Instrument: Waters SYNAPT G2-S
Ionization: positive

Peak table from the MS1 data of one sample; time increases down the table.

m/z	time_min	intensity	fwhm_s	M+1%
822.915	7.70	1.0e3	29	-
806.571	7.70	1.0e3	29	-
215.889	7.76	9.8e2	29	-
848.369	7.84	1.3e3	21	-
807.572	7.84	1.1e3	29	-
848.052	7.90	1.4e3	51	-
594.347	7.99	1.8e3	45	-
217.104	7.99	1.4e3	66	-
194.118	7.99	9.4e2	29	-
584.350	8.05	2.0e3	34	-
599.363	8.13	2.0e3	26	-
133.063	8.13	1.3e3	62	-
596.372	8.25	1.5e3	29	-
245.153	8.25	1.4e3	24	-
771.471	8.39	2.1e3	21	-
274.176	8.39	1.7e3	35	-
303.197	8.54	1.9e3	26	-
689.265	10.95	1.7e3	58	-
731.274	11.01	2.0e3	49	-
685.626	11.01	1.8e3	20	-
761.493	11.09	2.0e3	20	-
728.293	11.09	1.8e3	41	-
635.400	11.15	2.1e3	37	-
779.500	11.15	2.0e3	58	-
640.402	11.21	1.9e3	32	-
681.425	11.21	1.7e3	61	-
682.588	11.29	2.1e3	24	-
744.800	11.29	2.0e3	32	-
675.435	11.29	1.9e3	22	-
665.246	11.29	1.8e3	29	-
796.496	11.35	2.0e3	46	-
755.677	11.35	1.8e3	32	-
803.514	11.35	1.7e3	57	-
793.902	11.35	1.6e3	25	-
714.110	11.35	1.3e3	37	-
692.424	11.43	1.8e3	49	-
721.119	11.43	1.4e3	34	-
701.440	11.49	1.9e3	69	-
636.392	11.49	1.8e3	29	-
848.537	11.49	1.6e3	16	-
